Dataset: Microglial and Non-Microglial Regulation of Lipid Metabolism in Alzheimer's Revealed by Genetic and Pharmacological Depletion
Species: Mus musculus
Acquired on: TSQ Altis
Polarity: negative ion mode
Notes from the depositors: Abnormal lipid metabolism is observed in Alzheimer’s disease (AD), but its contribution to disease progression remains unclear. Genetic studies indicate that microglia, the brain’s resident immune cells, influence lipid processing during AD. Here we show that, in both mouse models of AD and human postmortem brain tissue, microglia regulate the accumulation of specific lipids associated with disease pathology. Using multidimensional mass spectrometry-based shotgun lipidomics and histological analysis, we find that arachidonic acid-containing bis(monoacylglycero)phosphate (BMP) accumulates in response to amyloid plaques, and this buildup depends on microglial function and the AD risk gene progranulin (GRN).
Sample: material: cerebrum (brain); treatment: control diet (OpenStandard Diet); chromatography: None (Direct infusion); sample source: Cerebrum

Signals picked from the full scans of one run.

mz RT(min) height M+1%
828.1 0.11 1.6e4 -
913.1 0.11 1.5e4 -
800.6 0.11 1.5e4 -
943.8 0.11 1.5e4 -
901.4 0.11 1.3e4 -
602.8 0.11 8.2e3 -
854.2 0.12 1.9e4 -
626.4 0.12 1.7e4 -
940.8 0.12 1.6e4 -
697.3 0.12 1.6e4 -
631.7 0.12 1.3e4 -
609.2 0.12 9.6e3 -
843.8 0.12 8.3e3 -
932.1 0.13 2.1e4 -
897.0 0.13 2.0e4 -
979.2 0.13 1.8e4 -
971.0 0.13 1.7e4 -
754.6 0.13 1.3e4 -
895.8 0.13 1.1e4 -
959.2 0.15 2.7e4 -
997.9 0.15 2.4e4 -
728.8 0.15 2.0e4 -
701.1 0.15 2.0e4 -
990.8 0.15 1.6e4 -
647.0 0.15 1.3e4 -
910.0 0.15 1.1e4 -
903.7 0.15 1.0e4 -
809.8 0.16 2.6e4 -
920.7 0.16 1.9e4 -
817.6 0.16 1.7e4 -
737.0 0.16 1.6e4 -
664.1 0.16 1.5e4 -
762.8 0.17 1.8e4 -
879.1 0.17 1.6e4 -
791.4 0.19 2.8e4 -
943.0 0.19 2.5e4 -
939.3 0.19 2.5e4 -
889.1 0.19 2.4e4 -
684.3 0.19 2.3e4 -
726.9 0.19 1.6e4 -
783.0 0.19 1.3e4 -
718.4 0.19 1.1e4 -
786.0 0.20 2.9e4 -
957.2 0.20 1.9e4 73
832.1 0.20 1.9e4 -
690.0 0.20 6.2e3 -
916.7 0.21 2.5e4 -
880.9 0.21 2.2e4 -
846.4 0.21 2.1e4 -
792.1 0.23 3.4e4 -
899.3 0.23 2.1e4 -
681.2 0.23 2.0e4 -
877.3 0.23 1.9e4 -
734.0 0.23 1.4e4 -
651.5 0.23 1.4e4 -
802.0 0.23 1.2e4 -
785.2 0.24 2.0e4 -
676.1 0.24 1.0e4 -
953.1 0.25 2.5e4 -
928.0 0.25 2.3e4 -
946.4 0.25 1.9e4 -
719.6 0.25 1.8e4 -
604.1 0.25 1.3e4 -
772.0 0.25 6.4e3 -
942.4 0.27 3.1e4 -
960.5 0.27 2.8e4 -
987.5 0.27 2.7e4 -
959.2 0.27 2.4e4 -
812.3 0.27 2.3e4 -
974.6 0.27 2.0e4 -
648.2 0.27 1.9e4 -
998.3 0.27 1.8e4 -
665.2 0.27 1.5e4 -
756.5 0.28 7.9e4 -
734.5 0.28 7.1e4 -
922.6 0.28 3.6e4 -
635.2 0.28 3.1e4 -
964.5 0.28 2.9e4 -
671.0 0.28 2.7e4 -
740.4 0.28 2.6e4 -
899.5 0.28 2.5e4 -
913.5 0.28 2.3e4 -
999.3 0.28 2.2e4 -
973.9 0.28 2.1e4 -
901.8 0.28 2.1e4 -
972.7 0.28 1.9e4 -
618.3 0.28 1.7e4 -
675.2 0.28 1.6e4 -
779.5 0.29 1.4e5 -
870.6 0.29 3.1e4 -
971.2 0.29 2.2e4 -
682.0 0.29 2.1e4 -
985.7 0.29 2.0e4 -
611.3 0.31 3.7e4 -
675.6 0.31 3.6e4 -
643.4 0.31 2.7e4 -
970.5 0.31 2.5e4 -
965.9 0.31 2.3e4 -
798.0 0.31 2.2e4 -
626.5 0.31 2.1e4 -
909.1 0.31 2.1e4 -
990.3 0.31 1.6e4 -
977.8 0.31 1.5e4 -
802.5 0.32 3.4e4 -
996.6 0.32 2.8e4 -
900.6 0.32 2.5e4 -
915.3 0.33 4.3e4 59
668.4 0.33 3.4e4 -
948.8 0.33 3.2e4 73
986.7 0.33 3.1e4 -
872.5 0.33 3.0e4 -
614.6 0.33 2.7e4 -
938.7 0.33 2.0e4 -
977.4 0.35 3.6e4 -
988.3 0.35 2.9e4 -
903.0 0.35 2.7e4 -
976.6 0.35 2.6e4 -
621.4 0.35 2.6e4 -
711.7 0.35 2.2e4 -
811.5 0.36 7.4e4 -
608.3 0.36 3.4e4 -
921.3 0.36 3.0e4 -
641.6 0.36 2.8e4 -
945.3 0.36 2.8e4 -
983.7 0.36 2.5e4 -
982.6 0.36 2.4e4 -
927.5 0.36 2.2e4 -
895.4 0.36 2.1e4 -
931.6 0.36 1.9e4 -
972.5 0.36 1.9e4 -
735.5 0.37 4.6e4 -
657.4 0.37 3.6e4 -
943.4 0.37 3.5e4 -
897.8 0.37 3.1e4 -
946.9 0.37 2.6e4 -
852.9 0.37 2.6e4 -
960.9 0.37 2.5e4 -
918.9 0.37 2.5e4 -
954.9 0.37 2.4e4 -
661.8 0.37 2.0e4 -
924.0 0.37 2.0e4 -
933.0 0.37 1.8e4 -
753.6 0.39 7.8e4 -
932.6 0.39 2.9e4 -
958.0 0.39 2.8e4 -
895.7 0.40 4.5e4 -
873.8 0.40 3.8e4 -
950.7 0.40 3.6e4 -
939.9 0.40 2.5e4 -
953.5 0.40 2.4e4 -
900.3 0.40 2.4e4 -
980.1 0.40 2.0e4 -
966.3 0.40 1.6e4 -
855.9 0.41 3.7e4 -
852.2 0.41 3.7e4 84
870.4 0.41 3.7e4 -
999.5 0.41 2.9e4 -
873.5 0.41 2.7e4 -
898.7 0.41 2.5e4 79
944.3 0.41 2.5e4 -
974.8 0.41 2.1e4 -
908.7 0.43 4.4e4 -
942.8 0.43 3.7e4 -
635.4 0.43 3.6e4 -
961.6 0.43 2.8e4 -
963.6 0.43 2.6e4 -
903.8 0.43 2.5e4 -
783.5 0.44 5.6e4 -
827.8 0.44 5.0e4 -
985.6 0.44 3.7e4 -
941.5 0.44 3.5e4 -
868.3 0.44 3.1e4 -
663.4 0.44 3.1e4 -
929.5 0.44 3.1e4 -
962.1 0.44 1.8e4 -
822.6 0.45 8.9e4 -
695.5 0.45 4.7e4 -
915.4 0.45 4.2e4 -
676.5 0.45 3.5e4 -
893.5 0.45 3.2e4 -
975.4 0.45 3.1e4 -
912.6 0.45 2.9e4 -
682.6 0.45 2.8e4 -
978.2 0.45 2.3e4 -
932.2 0.45 1.9e4 -
654.9 0.45 1.7e4 -
715.5 0.47 5.1e4 -
732.5 0.47 4.5e4 -
648.7 0.47 3.8e4 -
940.5 0.47 2.8e4 -
981.7 0.47 2.8e4 -
628.1 0.47 2.4e4 -
971.9 0.47 1.9e4 -
805.6 0.48 5.9e4 -
660.4 0.48 3.4e4 -
979.2 0.49 3.4e4 -
988.7 0.49 3.0e4 -
916.1 0.49 3.0e4 -
608.6 0.49 2.2e4 -
736.5 0.51 4.9e4 -
